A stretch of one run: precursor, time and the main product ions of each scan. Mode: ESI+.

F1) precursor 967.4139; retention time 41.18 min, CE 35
- 15 to 50%: 902.1472 930.9293 881.7336
- over 50%: 950.8431 939.4902 949.7981 924.6384

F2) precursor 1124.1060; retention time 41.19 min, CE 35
- 4 to 15%: 892.3130 1107.0316 1105.6296
- 15 to 50%: 991.2043 891.1145
- over 50%: 992.1647

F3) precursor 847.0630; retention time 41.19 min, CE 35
- 4 to 15%: 810.8983 800.7648 793.5782 804.0037 750.7785 811.6551 571.0503 655.7348
- 15 to 50%: 824.3140 803.0055 735.7004 820.6530
- over 50%: 828.7737 835.0021

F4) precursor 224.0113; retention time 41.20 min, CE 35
- 4 to 15%: 153.0426 151.9876 206.1481
- 15 to 50%: 207.1243
- over 50%: 182.8909

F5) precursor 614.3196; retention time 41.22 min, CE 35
- 4 to 15%: 573.0389 514.2347 578.8685
- 15 to 50%: 586.6474 576.4094 603.2941 565.7426 404.0461 567.6789 426.8956 516.0929 492.9977
- over 50%: 596.1026 545.2820 597.1647

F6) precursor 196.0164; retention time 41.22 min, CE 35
- up to 4%: 133.1648
- 4 to 15%: 175.2020 151.9170 177.9213 151.0551
- 15 to 50%: 139.0494
- over 50%: 138.0480 154.9236

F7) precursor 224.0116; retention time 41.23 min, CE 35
- 4 to 15%: 207.0938 200.8615 152.1632 153.1128 208.1433
- over 50%: 182.9785

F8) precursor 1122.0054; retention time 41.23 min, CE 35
- up to 4%: 891.2214 790.5784 1047.9690 858.2188
- 4 to 15%: 878.1531 766.2739 1081.7544 667.0907
- 15 to 50%: 890.2139 778.2286 991.0854
- over 50%: 990.1287

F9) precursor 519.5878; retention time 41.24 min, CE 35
- 4 to 15%: 377.8864 231.1662 456.0114 394.4628
- 15 to 50%: 364.2100 492.4377 475.9636 447.2065 303.2308 387.1716 496.8831 474.1761 345.1702 365.1836 500.0970
- over 50%: 501.7381 281.0775 457.2640 477.0618

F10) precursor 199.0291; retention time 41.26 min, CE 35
- up to 4%: 86.0703 125.1083 79.0702
- 4 to 15%: 81.0181 106.9425 95.0666 69.0102 121.1311 93.0322 111.0746 100.1268 114.0160 181.1615 128.0397 180.2267 72.0766 66.9890
- 15 to 50%: 97.0688 83.0585
- over 50%: 157.8921

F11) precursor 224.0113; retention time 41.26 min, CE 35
- up to 4%: 208.1431
- 4 to 15%: 200.9564 153.0852 206.0188
- 15 to 50%: 207.1164
- over 50%: 182.8778

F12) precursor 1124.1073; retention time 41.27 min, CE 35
- 15 to 50%: 1114.4294 991.3250 1113.7926 816.3153 1106.3684 1099.9573 990.1580
- over 50%: 879.8602 992.3044 790.3292

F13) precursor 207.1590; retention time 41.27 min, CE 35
- 4 to 15%: 189.0017 178.9976
- 15 to 50%: 144.9448 89.0695
- over 50%: 151.0169 133.0710

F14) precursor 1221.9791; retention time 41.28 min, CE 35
- up to 4%: 758.1151 1010.9480
- 4 to 15%: 878.1929 1091.0902 1070.1210 979.1427 654.1185 866.1571 778.0540 766.0293 554.0757 866.8494
- 15 to 50%: 990.1725 890.1903 978.2117
- over 50%: 1090.1409

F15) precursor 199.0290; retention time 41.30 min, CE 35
- up to 4%: 66.9982 181.0630 78.9770 70.9694
- 4 to 15%: 110.9789 94.9794 81.0061 69.0346 106.9574 121.0770 92.9254 114.1154 128.1721 100.0053 180.1835 71.9742
- 15 to 50%: 97.0493 82.9999
- over 50%: 157.9787

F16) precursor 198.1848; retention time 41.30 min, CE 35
- 4 to 15%: 163.1749 71.0040 108.9768 138.9903
- 15 to 50%: 121.1099 80.9489 95.0350 69.0221 111.1025 93.0322 100.1302 180.1118 114.0649 128.1591 86.0650 78.9992 125.0799 66.9417 71.9895
- over 50%: 83.0347 96.9724 106.9578

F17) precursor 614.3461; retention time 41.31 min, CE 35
- 4 to 15%: 523.8384 573.8403 346.9801 511.0739 506.5640 598.9207 570.9488 592.5573 452.4761 462.3646 543.9974 532.8682 467.1658 585.3533
- 15 to 50%: 566.1531 607.0024 591.4041 567.8666 572.9633 583.9564 587.9772
- over 50%: 596.2234

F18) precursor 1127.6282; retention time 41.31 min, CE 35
- 15 to 50%: 1105.3507
- over 50%: 1112.8662

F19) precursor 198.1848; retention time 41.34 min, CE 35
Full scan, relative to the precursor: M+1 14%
- 4 to 15%: 86.0415 109.1248 67.0980 163.2002 124.9812
- 15 to 50%: 107.0982 121.0881 94.9982 69.0403 180.1808 93.0038 100.0325 111.1068 78.9311 114.1245 72.0290 135.1039 71.0475
- over 50%: 83.0253 97.0550 156.9585 81.0476

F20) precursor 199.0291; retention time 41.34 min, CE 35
- up to 4%: 124.9325 79.0110 123.9791 66.9048 163.0975 72.0775 71.0346 86.0804
- 4 to 15%: 83.1107 111.1138 80.9887 121.0035 94.9691 106.9536 69.0186 113.9936 93.0361 100.0179 128.1526 181.0813
- 15 to 50%: 96.9727
- over 50%: 157.9050

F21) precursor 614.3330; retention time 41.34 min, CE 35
- 4 to 15%: 601.0626 451.7211 597.3909 572.8459 579.5293 592.4686 586.5682 594.7672 398.1554
- 15 to 50%: 570.7818 569.6411 577.8366 568.4249 575.6787 557.0623 605.7962 514.3281 357.3598 485.5124
- over 50%: 596.1509 584.2264 590.5566

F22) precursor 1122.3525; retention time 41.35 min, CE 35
- up to 4%: 779.3994 654.2428 891.1648
- 4 to 15%: 990.9801 790.3510 778.0995 858.2509 565.9877 879.2820
- 15 to 50%: 878.2400 890.0958
- over 50%: 990.0988

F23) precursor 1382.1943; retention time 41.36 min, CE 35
- 15 to 50%: 1367.3136 1215.5631
- over 50%: 1332.4131 1089.4846

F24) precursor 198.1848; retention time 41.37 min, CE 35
- 4 to 15%: 125.1280 86.0412
- 15 to 50%: 69.0151 92.9956 121.0840 95.0858 113.9685 110.9939 180.0659 78.9383 100.0561 66.9800 72.0837 163.1759 128.1625 135.0275 109.0724
- over 50%: 82.9396 97.0944 156.9842 81.0017 107.0514

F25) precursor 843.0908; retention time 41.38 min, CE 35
- 4 to 15%: 727.2719 782.9410
- 15 to 50%: 824.5806 806.8026 699.0051 821.1843 325.2225
- over 50%: 361.0140

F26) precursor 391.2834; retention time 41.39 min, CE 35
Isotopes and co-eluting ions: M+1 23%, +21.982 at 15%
- up to 4%: 260.7898 209.1371
- 4 to 15%: 374.8202 345.8890 375.4518 380.3168 261.7977 349.0378 311.1159 259.7735 278.7059 304.9800 338.6656 122.9291
- 15 to 50%: 166.9424 279.7927 373.9395 167.8107 347.2375 351.0877
- over 50%: 149.0397 149.9619

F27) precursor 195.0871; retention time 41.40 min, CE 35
- 4 to 15%: 133.0804 177.0773 89.0142 153.8773 151.0321 163.0158
- over 50%: 138.0774

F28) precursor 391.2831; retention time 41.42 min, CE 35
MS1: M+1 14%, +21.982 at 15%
- up to 4%: 351.1247 338.3901 289.3575 208.9837 311.1958 368.6652 375.0637
- 4 to 15%: 279.2119 346.1053 302.9346 366.7865 347.1835 168.0689 276.2750 237.1440 280.1503
- 15 to 50%: 150.0063 166.8434
- over 50%: 149.0226 374.3063

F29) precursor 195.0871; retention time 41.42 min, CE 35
- up to 4%: 163.1221
- 4 to 15%: 177.0701 133.1210 153.9787 151.0338
- over 50%: 137.9883

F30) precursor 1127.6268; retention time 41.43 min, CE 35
- 15 to 50%: 1109.7786 1081.5381 1101.2190 1090.4784 1084.7241
- over 50%: 1108.1667 1095.8992

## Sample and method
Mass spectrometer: LTQ-FT (Thermo Fisher Scientific)
This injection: blank injection
Project: LC-MS analysis of parsley
Accession: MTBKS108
